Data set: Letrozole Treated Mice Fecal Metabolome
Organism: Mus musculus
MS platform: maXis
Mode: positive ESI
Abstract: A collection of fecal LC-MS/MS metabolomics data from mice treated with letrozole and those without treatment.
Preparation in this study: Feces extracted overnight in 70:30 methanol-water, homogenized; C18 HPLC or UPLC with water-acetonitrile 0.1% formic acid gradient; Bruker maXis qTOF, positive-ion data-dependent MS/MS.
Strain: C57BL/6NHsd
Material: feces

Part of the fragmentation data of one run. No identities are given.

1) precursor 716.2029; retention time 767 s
m/z	RelativeIntensity
99.0776	0.62
108.0820	0.42
117.0879	1.00
157.1191	0.40
175.1302	1.00
215.1452	0.69
233.1710	0.86
291.2137	0.52
447.2981	0.40
491.3198	0.33
549.3631	0.31
621.4154	0.38
665.4344	0.32
679.4609	0.31

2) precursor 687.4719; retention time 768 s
m/z	RelativeIntensity
117.0888	0.31
157.1216	0.29
175.1306	0.48
186.1236	0.39
233.1715	0.50
447.2989	0.30
467.3275	0.31
496.8324	0.30
563.3801	0.29
621.4232	0.30
679.4607	0.62
685.4401	0.49
685.5043	0.27
687.4655	1.00

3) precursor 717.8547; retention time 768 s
m/z	RelativeIntensity
99.0770	0.49
115.0732	0.37
117.0864	0.77
157.1211	0.71
175.1297	0.96
186.1210	0.39
233.1699	1.00
291.2144	0.37
389.2485	0.43
447.2931	0.32
491.3205	0.34
563.3743	0.30
621.4135	0.34
665.4493	0.30

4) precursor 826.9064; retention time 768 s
m/z	RelativeIntensity
115.0722	0.44
117.0879	1.00
157.1177	0.88
173.0936	0.22
175.1291	0.91
186.1202	0.23
226.9493	0.22
233.1742	0.64
291.2117	0.25
418.2545	0.23
433.3205	0.20
679.4563	0.22
824.9224	0.25
826.8990	0.27

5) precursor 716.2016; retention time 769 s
m/z	RelativeIntensity
115.0700	0.34
117.0866	0.65
157.1196	0.53
175.1293	1.00
215.1413	0.30
233.1730	0.83
291.2173	0.48
295.2027	0.31
407.3055	0.31
433.2765	0.34
447.2912	0.45
491.3109	0.36
563.3688	0.31
679.4625	0.33

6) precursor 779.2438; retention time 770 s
m/z	RelativeIntensity
99.0755	0.21
115.0718	0.22
117.0857	1.00
157.1179	0.35
175.1301	0.49
215.1458	0.46
226.9456	0.26
233.1708	0.45
234.1746	0.30
251.1905	0.19
291.2173	0.19
302.2047	0.28
505.3307	0.52
621.4164	0.25

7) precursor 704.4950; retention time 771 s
m/z	RelativeIntensity
117.0862	0.26
157.1192	0.16
175.1272	0.21
226.9474	0.12
233.1689	0.22
291.2143	0.11
362.9232	0.12
365.1332	1.00
366.1373	0.20
389.2528	0.10
447.2896	0.14
505.3353	0.19
621.4184	0.11
679.4526	0.14

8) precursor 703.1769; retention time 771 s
m/z	RelativeIntensity
117.0862	0.31
157.1189	0.26
175.1285	0.45
215.1418	0.22
233.1735	0.49
291.2128	0.19
365.1340	1.00
389.2536	0.31
447.2923	0.33
505.3354	0.29
563.3769	0.23
621.4114	0.26
679.4626	0.28
680.4559	0.17

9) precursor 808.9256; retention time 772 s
m/z	RelativeIntensity
115.0726	0.59
117.0854	0.46
157.1217	0.39
175.1295	1.00
217.1778	0.23
233.1708	0.82
273.1813	0.23
283.1731	0.18
291.2160	0.48
349.2542	0.20
407.2975	0.19
447.2846	0.23
737.4984	0.20
796.5510	0.22

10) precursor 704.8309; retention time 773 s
m/z	RelativeIntensity
115.0717	0.12
117.0877	0.21
157.1186	0.11
175.1312	0.14
233.1707	0.22
291.2159	0.11
362.9262	0.09
365.1347	1.00
366.1383	0.13
389.2467	0.10
447.2931	0.21
505.3385	0.13
621.4108	0.10
679.4642	0.13

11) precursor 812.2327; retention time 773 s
m/z	RelativeIntensity
115.0699	0.25
117.0874	0.56
157.1183	0.78
159.1346	0.47
175.1305	1.00
215.1415	0.41
233.1751	0.51
291.2102	0.29
430.9113	0.31
447.2964	0.24
563.3746	0.34
795.5555	0.26
810.5792	0.24
812.2242	0.24

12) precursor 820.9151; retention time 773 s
m/z	RelativeIntensity
117.0865	1.00
157.1181	0.51
175.1293	0.85
215.1542	0.30
233.1725	0.73
255.1551	0.25
291.2140	0.45
389.2552	0.30
447.2960	0.21
505.3378	0.40
563.3730	0.22
795.5481	0.25
796.5428	0.24
799.2139	0.22

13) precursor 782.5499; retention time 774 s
m/z	RelativeIntensity
87.0404	0.37
115.0727	0.47
117.0870	1.00
157.1186	0.42
175.1305	0.81
186.1224	0.59
215.1424	0.36
233.1743	0.71
291.2128	0.46
447.2896	0.55
505.3345	0.42
621.4122	0.38
679.4628	0.40
737.4999	0.54

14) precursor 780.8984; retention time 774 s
m/z	RelativeIntensity
99.0756	0.34
115.0705	0.23
117.0863	0.53
157.1207	0.33
175.1314	0.86
186.1211	0.25
233.1713	1.00
273.1835	0.24
291.2142	0.33
447.2942	0.26
477.3085	0.20
563.3707	0.20
679.4573	0.20
737.5082	0.23

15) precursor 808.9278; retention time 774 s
m/z	RelativeIntensity
115.0706	0.48
117.0870	1.00
133.0824	0.15
157.1187	0.47
159.1324	0.16
175.1303	0.74
215.1625	0.24
233.1740	0.70
291.2157	0.38
349.2481	0.15
389.2495	0.17
593.3940	0.14
679.4517	0.14
795.5483	0.31

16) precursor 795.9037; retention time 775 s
m/z	RelativeIntensity
99.0734	0.27
108.0811	0.19
115.0715	0.27
117.0862	1.00
133.0820	0.19
157.1189	0.55
166.1270	0.22
175.1284	0.89
186.1208	0.26
233.1701	0.52
244.1642	0.21
273.1930	0.20
291.2144	0.33
349.2581	0.19

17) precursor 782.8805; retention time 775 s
m/z	RelativeIntensity
117.0863	0.65
157.1173	1.00
175.1289	0.77
186.1184	0.59
233.1725	0.79
244.1628	0.35
291.2141	0.51
302.2043	0.29
389.2452	0.42
505.3277	0.62
563.3769	0.41
621.4130	0.34
679.4509	0.49
737.5010	0.56

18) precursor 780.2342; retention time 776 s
m/z	RelativeIntensity
115.0725	0.37
117.0864	0.83
157.1183	0.76
175.1299	0.97
186.1221	0.25
233.1730	1.00
273.1879	0.29
291.2150	0.24
438.2829	0.24
447.2903	0.26
505.3318	0.33
563.3817	0.25
621.4144	0.35
679.4625	0.38

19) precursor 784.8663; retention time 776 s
m/z	RelativeIntensity
117.0850	0.40
157.1203	0.49
175.1335	0.67
215.1609	0.43
233.1728	0.95
291.2243	0.53
302.2019	0.49
438.2950	0.68
467.8091	0.37
563.3875	0.38
564.3754	0.37
679.4658	0.55
767.5240	0.45
784.8655	1.00

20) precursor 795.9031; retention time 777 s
m/z	RelativeIntensity
99.0764	0.34
115.0712	0.45
117.0872	0.93
133.0795	0.18
157.1184	0.60
159.1371	0.19
175.1300	1.00
176.1337	0.16
233.1718	0.74
244.1634	0.26
291.2122	0.21
447.2971	0.24
505.3341	0.23
621.4256	0.21

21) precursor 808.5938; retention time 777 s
m/z	RelativeIntensity
99.0772	0.20
115.0706	0.43
117.0868	0.75
157.1197	0.44
175.1284	1.00
215.1617	0.27
226.9496	0.27
233.1709	0.74
234.1778	0.24
291.2121	0.34
425.3117	0.23
447.2915	0.22
563.3743	0.28
711.4493	0.25

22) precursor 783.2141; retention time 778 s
m/z	RelativeIntensity
117.0874	1.00
157.1187	0.91
175.1295	0.84
186.1216	0.42
215.1422	0.29
233.1720	0.88
273.1853	0.33
291.2155	0.35
389.2563	0.29
447.2869	0.56
505.3373	0.31
679.4614	0.37
737.5026	0.27
783.2224	0.29

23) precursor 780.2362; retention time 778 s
m/z	RelativeIntensity
99.0763	0.22
115.0699	0.34
117.0867	0.50
157.1191	0.46
175.1306	1.00
177.1157	0.24
186.1230	0.30
233.1728	0.93
291.2128	0.37
349.2573	0.24
447.2941	0.25
563.3766	0.33
621.4147	0.39
679.4677	0.22

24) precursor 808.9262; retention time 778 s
m/z	RelativeIntensity
99.0761	0.37
115.0707	0.27
117.0875	1.00
157.1168	0.75
166.1262	0.25
175.1323	0.82
215.1428	0.27
226.9474	0.24
233.1724	0.59
291.2125	0.49
363.1922	0.30
563.3622	0.24
653.3981	0.21
795.5468	0.34

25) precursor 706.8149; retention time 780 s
m/z	RelativeIntensity
175.1289	0.16
233.1715	0.14
365.1341	1.00
366.1379	0.21
389.2475	0.15
438.2856	0.12
467.3065	0.11
496.3264	0.10
496.8311	0.09
505.3343	0.11
563.3803	0.10
621.4124	0.08
679.4582	0.13
706.8183	0.39

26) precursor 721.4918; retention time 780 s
m/z	RelativeIntensity
117.0846	0.24
175.1290	0.66
215.1419	0.23
233.1719	0.24
389.2481	0.19
409.2621	0.19
433.2756	0.24
489.3112	0.21
491.3184	0.22
505.3341	0.37
518.3387	0.19
563.3701	0.22
621.4175	0.19
721.4883	1.00

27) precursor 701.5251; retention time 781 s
m/z	RelativeIntensity
115.0699	0.39
117.0862	0.35
157.1186	0.31
175.1296	0.63
233.1734	1.00
273.1850	0.33
291.2191	0.32
389.2486	0.34
447.2916	0.48
496.3295	0.33
505.3373	0.38
563.3764	0.48
621.4183	0.52
679.4556	0.46

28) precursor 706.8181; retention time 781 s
m/z	RelativeIntensity
117.0874	0.11
175.1309	0.17
233.1720	0.13
273.1844	0.11
365.1331	1.00
366.1375	0.17
389.2520	0.10
409.2650	0.09
447.2911	0.11
505.3365	0.11
563.3810	0.10
621.4171	0.10
679.4588	0.12
706.8178	0.30

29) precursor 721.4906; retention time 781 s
m/z	RelativeIntensity
117.0879	0.66
175.1296	0.47
233.1730	0.64
291.2193	0.30
375.2322	0.36
389.2475	0.33
409.2619	0.53
433.2784	0.43
447.3005	0.30
496.3312	0.25
547.3605	0.25
563.3777	0.31
665.4420	0.27
721.4927	1.00

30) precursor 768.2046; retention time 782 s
m/z	RelativeIntensity
99.0755	0.26
115.0730	0.42
117.0871	1.00
157.1174	0.60
175.1291	0.90
226.9486	0.30
233.1711	0.77
244.1608	0.24
291.2166	0.23
362.9246	0.40
389.2502	0.22
430.9145	0.22
579.3694	0.20
753.4968	0.21
